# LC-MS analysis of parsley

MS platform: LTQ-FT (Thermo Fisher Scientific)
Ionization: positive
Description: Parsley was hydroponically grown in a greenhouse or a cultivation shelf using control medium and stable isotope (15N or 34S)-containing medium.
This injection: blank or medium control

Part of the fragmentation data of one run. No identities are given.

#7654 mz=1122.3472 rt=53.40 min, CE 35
991.2190[46.6],989.9984[100.0],899.1954[3.7],891.1089[12.1],890.2195[42.9],879.2430[10.2],878.0999[54.6],790.2668[4.4],779.3593[24.6],778.2771[7.1],679.3405[7.3],678.2755[7.8],675.0201[5.4],666.2443[6.0],658.3486[3.6],555.0762[10.7],546.2778[5.5],484.1833[4.2]

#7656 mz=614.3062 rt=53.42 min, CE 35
597.6010[75.0],596.8201[80.5],595.9490[88.6],580.2234[18.0],572.7672[32.3],570.8735[50.4],569.6592[23.4],567.7471[100.0],560.8351[48.3],533.5582[38.3],514.6071[21.4],481.7546[17.2],471.2491[24.9],469.9993[16.5],397.3195[38.4],349.8586[57.6],334.6699[28.3],313.0878[16.4]

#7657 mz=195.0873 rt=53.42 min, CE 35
177.1448[19.8],163.0764[3.6],154.0170[11.7],153.0873[3.6],151.9651[3.1],151.0092[6.8],149.0729[2.2],138.1135[100.0],135.0389[3.9],133.1125[10.2],88.9317[8.6]

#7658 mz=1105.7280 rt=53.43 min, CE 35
1087.6207[100.0],1081.1165[12.5],1069.7081[39.7]

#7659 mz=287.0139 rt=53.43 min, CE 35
269.1917[74.3],268.1792[54.4],255.1405[4.4],251.0358[5.0],246.0831[100.0],244.1937[12.1],243.1760[8.1],242.1389[4.1],241.0772[6.5],231.2295[14.9],229.2628[4.9],225.0911[4.1],203.0894[3.8],197.2151[3.9],173.2094[3.6],169.1272[6.6],159.0596[7.7],148.0305[4.2]

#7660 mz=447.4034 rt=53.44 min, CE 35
435.0230[10.3],430.3227[7.0],429.2651[100.0],427.4208[23.0],420.8306[10.1],419.6993[17.2],411.3794[53.5],401.1710[11.9],371.3994[13.6],358.1465[6.4],322.6536[8.6],313.0327[32.0],261.0655[7.2],254.9564[11.2],231.1441[6.9],195.2447[14.1],177.1279[7.4],162.9044[6.7]

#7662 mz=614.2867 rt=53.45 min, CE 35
605.2760[43.4],596.5881[22.9],595.8841[100.0],588.6043[21.2],585.5497[20.8],584.5143[31.4],577.2272[21.3],573.2690[25.9],568.2889[40.2],530.7350[40.6],528.8317[12.8],518.1474[17.4],501.0046[11.9],476.8876[16.2],419.1736[11.7],349.9579[73.7],333.2308[14.8],284.1935[19.5]

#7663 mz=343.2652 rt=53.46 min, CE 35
325.3643[100.0],315.3821[16.8],307.2816[7.5],302.1389[2.4],301.3486[5.6],251.2929[3.3]

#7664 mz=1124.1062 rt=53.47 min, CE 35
1115.5200[58.6],1105.9153[46.3],1103.7439[7.7],1096.7062[100.0],1087.8832[44.0],991.9607[83.7],990.9845[67.1],892.0840[64.3],891.1106[18.8],665.9415[47.7],462.4074[49.1]

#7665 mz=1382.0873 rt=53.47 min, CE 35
1147.6292[100.0]

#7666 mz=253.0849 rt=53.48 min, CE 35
239.1409[10.1],238.1229[12.3],236.9860[10.3],235.1352[100.0],234.2853[17.4],225.2731[57.1],224.2203[15.3],217.1862[21.9],211.9673[29.9],211.0536[33.7],197.1533[10.4],195.1022[42.3],175.1118[18.9],154.9725[9.8],153.1295[9.9],151.0213[82.8],147.1655[11.2],134.9873[10.4]

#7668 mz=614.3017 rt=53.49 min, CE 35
606.0958[13.5],597.5729[17.8],596.3646[100.0],595.3491[52.8],591.0305[17.6],582.3974[16.6],577.3042[24.6],570.0218[9.9],567.6976[34.7],515.4313[25.6],507.1410[17.7],499.2032[10.8],469.9534[12.1],466.2837[17.6],424.3904[20.1],333.6918[9.6],324.1419[15.8],265.1577[18.2]

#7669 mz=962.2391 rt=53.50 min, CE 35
958.6393[16.3],947.2451[15.1],945.1529[31.4],943.9147[23.6],938.6203[91.0],935.4741[33.8],931.8395[18.6],927.6298[40.9],906.3651[49.8],903.7361[100.0],866.1931[15.1],836.6201[19.7],792.7514[22.8],720.6346[21.3]

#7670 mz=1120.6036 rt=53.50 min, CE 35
1119.0654[16.2],1108.2712[11.5],1102.3591[92.5],1101.4586[15.3],1031.6727[23.7],990.0706[100.0],877.6589[53.9],432.4938[31.4]

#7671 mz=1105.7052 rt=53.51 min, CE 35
1087.5730[28.6],1068.8568[36.3],1062.1257[47.8],1033.9174[100.0],571.1409[27.7]

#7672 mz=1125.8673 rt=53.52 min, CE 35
1105.8737[12.6],1100.2419[7.5],1089.0579[8.0],1080.7119[23.0],1022.6813[100.0],1019.5564[6.8],978.5190[20.9],767.2188[26.0]

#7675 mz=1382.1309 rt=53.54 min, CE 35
1364.2676[81.7],1320.8499[84.5],1316.2947[29.2],1185.4836[100.0]

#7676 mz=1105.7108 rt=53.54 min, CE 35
1097.1240[28.8],1088.0630[80.2],1086.2373[24.6],1075.3262[44.0],1065.5822[66.5],1050.7006[68.6],1015.5513[31.5],951.4364[18.4],691.9468[100.0]

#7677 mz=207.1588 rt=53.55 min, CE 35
189.0759[15.3],178.9905[3.1],161.1352[3.6],151.0236[100.0],145.0298[40.8],133.0825[64.0],122.9776[2.7],107.0550[4.0],101.0373[3.7],88.9258[23.0]

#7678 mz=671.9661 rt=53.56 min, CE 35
655.4348[19.9],654.5954[31.6],653.7407[98.8],652.9800[13.5],651.5869[10.3],649.9150[38.7],632.8335[37.9],630.9957[11.5],625.7318[51.8],614.1039[12.1],611.8311[13.2],596.4946[22.4],576.9841[29.4],567.3567[100.0],551.4909[14.3],517.2209[27.4],501.7031[21.2],328.3520[11.4]

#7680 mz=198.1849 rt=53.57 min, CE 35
179.9825[25.1],163.1039[18.4],157.0069[28.3],125.0842[18.2],121.0449[38.6],114.0328[29.0],111.0328[20.6],106.9909[52.4],100.0457[31.5],96.9271[100.0],95.0441[44.8],92.9777[43.3],86.0399[15.9],83.0273[95.2],80.9739[47.1],78.9958[21.6],69.0229[43.8],66.9981[15.9]

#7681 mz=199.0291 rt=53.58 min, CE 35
181.0517[5.9],157.9894[100.0],139.1393[4.8],128.1311[7.8],124.9875[4.4],121.0840[13.1],114.1479[7.8],111.0679[12.8],106.9780[14.0],100.0176[6.4],96.9592[20.9],95.0293[14.1],92.9634[9.6],86.0726[4.2],83.0575[20.5],80.9361[10.2],78.9836[6.5],68.9320[15.5]

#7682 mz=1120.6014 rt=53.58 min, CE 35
1079.7252[22.2],1030.7214[38.7],1022.4303[31.2],889.7812[100.0],878.3096[57.8],877.7009[57.2],788.3159[19.5]

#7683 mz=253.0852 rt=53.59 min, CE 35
238.1132[14.9],235.2429[100.0],234.2082[15.2],232.0970[8.5],225.0136[19.9],216.9227[12.7],211.9621[33.6],211.0332[12.3],209.0543[12.0],176.8600[7.3],174.9367[17.9],169.1134[6.2],155.1119[13.3],151.8993[8.4],151.0637[46.3],138.9716[5.3],129.0751[8.6],94.9756[6.0]

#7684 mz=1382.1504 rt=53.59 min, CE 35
1354.3253[100.0],1243.2360[47.6]

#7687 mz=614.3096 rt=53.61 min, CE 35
597.5626[36.2],596.4957[28.8],595.7469[100.0],586.4787[30.5],582.0357[30.6],577.9330[51.1],575.9576[54.6],572.8947[49.8],568.0157[73.6],540.7874[25.6],531.6417[33.1],510.1132[35.2],506.2885[40.1],498.4854[40.3],494.0090[34.4],357.4057[45.9],323.1439[25.1],227.0953[46.8]

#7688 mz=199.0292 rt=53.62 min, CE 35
181.1109[6.7],180.2172[4.8],163.1428[6.2],157.9120[100.0],128.1565[7.0],121.0896[11.9],114.1430[8.0],111.0892[8.0],106.9730[17.1],97.0391[21.2],95.0303[10.6],92.9103[10.8],86.0108[4.2],83.0362[24.7],80.9417[9.5],79.0441[6.6],72.0515[4.8],68.9979[13.8]

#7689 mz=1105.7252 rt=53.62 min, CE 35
1092.1472[100.0],973.4604[69.1]

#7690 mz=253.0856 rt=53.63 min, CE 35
238.1211[29.8],236.2791[10.1],235.1963[100.0],225.2527[38.0],212.1398[9.0],207.1013[14.4],197.0625[29.7],195.0956[29.2],192.9443[5.6],181.0006[8.3],177.1572[17.5],175.0208[18.2],158.9921[5.0],157.0935[5.7],153.0754[7.4],151.0641[50.2],107.0035[6.8],105.0244[5.2]

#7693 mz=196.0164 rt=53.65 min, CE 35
184.1009[11.1],178.2026[11.9],177.0777[9.7],172.8705[7.9],167.0842[2.5],164.1909[2.0],154.9548[100.0],151.8894[8.8],139.1216[16.6],137.9699[96.8],135.0338[2.7],133.0794[2.8],110.1502[2.9],95.0670[2.3],92.9624[3.0],89.0251[3.7],70.0218[2.0]

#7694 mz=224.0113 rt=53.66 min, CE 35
209.0453[3.4],208.1576[10.8],207.1658[14.3],206.2507[10.2],205.1764[5.6],200.7782[7.3],182.9141[100.0],179.9356[2.3],164.8910[2.1],151.9655[5.6]

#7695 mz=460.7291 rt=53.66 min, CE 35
452.0042[50.7],443.2998[66.5],442.3822[100.0],439.1642[18.5],425.4237[27.0],424.3708[21.6],419.2358[89.6],416.7670[19.1],415.0241[21.0],414.1662[78.9],403.4258[15.6],396.7727[13.4],371.0561[15.7],369.8190[50.9],360.2161[12.2],309.3537[53.3],307.1622[13.3],214.8668[16.7]

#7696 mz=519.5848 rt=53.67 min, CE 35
511.1749[64.0],501.9665[21.7],501.2775[100.0],499.6111[95.0],482.8895[25.0],477.9444[23.3],476.1183[25.0],474.0745[21.3],456.4374[25.1],450.5351[18.7],441.4820[20.8],431.3281[77.3],420.8967[23.3],347.0830[30.7],325.1669[52.6],310.2926[52.2],239.9846[18.7],180.8812[18.6]

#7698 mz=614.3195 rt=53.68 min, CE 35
597.4850[51.1],596.2690[44.2],587.3788[16.5],585.0234[23.7],583.6756[6.4],579.2266[9.5],573.0251[12.6],570.9667[9.0],567.9307[70.5],555.6038[13.0],541.4419[11.2],481.9185[5.9],465.3251[29.3],459.1328[6.1],403.4006[7.1],339.7576[100.0],294.0756[12.1],286.7784[9.7]

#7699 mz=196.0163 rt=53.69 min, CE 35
184.1122[11.1],178.0645[7.1],177.1709[10.0],161.1965[2.5],154.9389[100.0],152.9525[3.9],152.0310[6.6],151.1110[8.4],138.9689[19.9],138.0358[86.8],136.9437[3.0],133.0291[3.1],124.0557[3.8],88.8998[4.0],83.9390[2.4],81.0462[2.4]

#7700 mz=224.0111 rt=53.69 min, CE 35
208.1172[18.6],207.1151[20.4],206.2017[10.0],200.7880[3.3],194.9351[3.0],182.8652[100.0],164.8768[3.1],153.1143[8.6],151.8884[2.7]

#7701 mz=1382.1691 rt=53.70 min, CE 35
1364.9067[43.6],1360.8601[100.0]

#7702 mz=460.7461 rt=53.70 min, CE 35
443.8725[7.4],443.1311[100.0],442.1455[45.7],424.2344[12.4],419.8061[16.2],419.0226[72.5],415.0746[40.5],413.8955[22.0],401.4117[6.2],389.2881[13.9],357.3033[7.4],354.2546[6.2],347.2973[8.1],338.3568[9.3],324.8664[11.6],299.9337[6.8],264.0485[8.3],207.1101[11.0]

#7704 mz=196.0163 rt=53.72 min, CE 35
187.0776[2.1],184.1586[6.3],177.9838[12.6],177.0460[6.2],172.8607[2.7],168.9652[2.1],162.9433[3.9],154.8357[100.0],139.0781[10.5],137.9823[100.0],136.9125[2.2],136.1269[3.2],133.0537[9.0],111.1262[2.2],110.1183[2.4],89.0004[5.4]

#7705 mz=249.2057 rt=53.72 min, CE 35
231.1285[15.1],221.0711[3.9],208.0693[6.4],202.9804[4.2],190.9690[5.1],174.8974[12.4],172.9908[100.0],133.0650[3.4],117.0053[9.7],114.9829[32.5],100.9609[5.9]

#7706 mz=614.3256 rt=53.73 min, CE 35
598.9277[25.5],598.2954[19.3],597.4220[20.1],596.7159[100.0],595.7558[49.5],588.6333[25.4],583.7236[16.5],582.5587[13.0],579.1863[44.9],569.3380[9.9],567.8630[42.8],542.6891[9.7],535.3219[30.5],508.4317[22.9],495.0343[14.0],400.1442[14.4],358.2495[62.9],227.0406[11.8]

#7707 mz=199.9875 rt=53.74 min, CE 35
158.8657[100.0]

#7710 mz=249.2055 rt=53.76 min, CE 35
231.1067[16.7],221.1519[3.9],207.8245[12.2],202.9987[6.3],193.1959[4.6],191.1845[2.6],175.1134[5.6],172.9434[100.0],116.9546[13.4],114.8602[35.7],101.0123[7.5]

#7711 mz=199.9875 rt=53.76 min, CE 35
158.9362[100.0],157.9062[2.6]

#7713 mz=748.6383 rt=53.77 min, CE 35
742.4161[6.5],732.9609[6.5],731.2955[100.0],722.7037[25.9],721.3597[10.1],713.1804[22.2],703.9116[20.5],690.5294[25.0],686.2929[12.5],613.9303[35.2],594.4564[16.5],576.9951[42.9],483.7910[20.1],440.3607[16.2],420.2934[17.7],391.7290[60.3],316.2354[19.6]

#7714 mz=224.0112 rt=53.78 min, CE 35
209.1844[3.7],208.0589[12.3],207.1171[25.2],206.1197[2.9],205.0698[4.6],203.0376[3.1],200.8037[5.6],196.2453[3.3],195.0656[2.8],182.9059[100.0],181.0223[2.8],178.1392[3.1],164.9689[2.0],153.1134[8.7],151.9024[7.6],113.1006[2.1]

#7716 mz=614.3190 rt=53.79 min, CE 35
605.0880[17.5],598.3655[31.7],596.3257[77.1],595.3333[55.9],592.8292[76.6],590.1511[28.5],584.8881[26.8],576.0079[20.1],572.8257[41.3],567.5964[100.0],555.4211[16.4],550.1302[35.8],526.4909[47.7],517.2658[22.0],507.4467[23.2],466.9406[14.1],413.2749[37.0],381.2355[29.1]

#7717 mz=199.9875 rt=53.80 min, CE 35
158.8761[100.0]

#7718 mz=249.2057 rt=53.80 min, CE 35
231.0156[15.5],207.9249[8.3],203.1478[6.2],192.9324[3.9],191.0680[3.2],189.1204[2.3],175.0040[9.3],172.9709[100.0],116.9944[13.7],114.9327[28.7],101.0257[4.8]

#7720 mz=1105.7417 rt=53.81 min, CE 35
1088.6660[100.0],1087.8805[45.8],1064.5310[90.8],1035.7073[94.8],916.9563[68.4]

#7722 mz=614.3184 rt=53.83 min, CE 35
602.5960[26.8],596.5943[100.0],594.8671[17.3],577.8696[26.9],573.0869[37.3],568.1051[56.1],554.8355[15.0],548.4898[19.2],509.4638[21.7],485.2928[39.0],457.7303[17.3],442.1850[33.5],441.3254[19.8],418.0794[23.6],398.6989[15.5],347.0078[21.2],283.2982[33.1],253.9703[44.1]

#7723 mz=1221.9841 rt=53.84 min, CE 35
1091.2737[12.2],1090.1003[100.0],991.1072[5.0],990.2313[58.7],979.1777[9.5],978.1677[13.8],966.1699[5.1],958.0344[4.7],890.2548[23.9],879.1400[4.5],878.3441[20.2],877.7034[7.3],778.2062[6.1],766.9698[3.4],736.1185[4.3],655.1526[7.3],654.3314[5.5],443.1950[4.3]

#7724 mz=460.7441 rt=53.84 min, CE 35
443.3255[90.6],442.2100[78.1],440.8211[18.1],433.1814[13.3],425.0862[13.9],420.1127[18.6],419.2296[100.0],417.0406[10.6],415.4151[14.6],414.4980[28.1],413.4217[12.8],402.1189[22.3],398.2610[18.6],370.3364[13.4],345.1612[17.0],309.6759[11.3],261.1393[11.3],227.2557[10.2]

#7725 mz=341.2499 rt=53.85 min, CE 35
323.2013[100.0],305.2237[3.7],299.9006[8.7],294.9308[2.3],279.7278[2.6],269.8483[2.2],267.0173[2.7],231.2787[2.3],187.1630[2.7],161.0735[2.2],159.1890[2.7],146.9810[2.1],135.1005[3.3],121.0271[4.0]

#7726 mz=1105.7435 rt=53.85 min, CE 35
1061.2356[33.8],1043.7389[100.0]

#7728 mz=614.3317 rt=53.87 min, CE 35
609.2957[25.3],606.1059[46.5],597.3534[97.5],596.3129[88.0],595.3438[98.3],587.0573[21.8],586.4349[28.0],582.8438[51.5],578.0969[37.9],573.2880[17.4],569.7604[21.6],567.6899[100.0],560.8705[24.4],555.8856[22.5],553.2338[23.3],532.4937[20.4],531.5042[18.8],459.3714[18.9]

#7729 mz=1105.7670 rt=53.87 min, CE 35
1096.4443[100.0],1088.1377[15.4],1082.8556[13.3],1060.9836[35.2],1026.8508[40.2],957.1008[15.8],414.4123[21.0]

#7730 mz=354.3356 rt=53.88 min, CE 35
337.3612[8.2],336.3634[47.5],326.3869[100.0],318.3302[2.2],312.8798[5.7],267.0044[3.3]

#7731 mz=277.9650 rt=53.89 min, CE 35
260.2297[19.0],250.3153[10.5],249.2367[20.5],237.0419[100.0],236.2137[45.5],235.2381[98.2],232.9994[9.0],231.0665[29.3],229.0422[5.6],221.9129[7.0],221.1523[9.8],192.9646[5.6],192.0461[6.5],180.9393[8.0],177.2244[9.3],160.1452[5.6],151.0753[9.7],142.8158[5.5]

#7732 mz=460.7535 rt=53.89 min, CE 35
443.2877[72.6],442.1087[45.2],439.9773[14.5],429.9173[9.5],419.1343[100.0],417.3899[7.9],416.7256[11.5],415.6787[23.8],414.1703[12.8],402.0517[14.7],397.1610[19.7],383.3716[7.2],379.7229[7.6],354.2751[8.4],310.3082[7.3],232.0995[8.0],213.9948[12.1],176.9827[10.4]
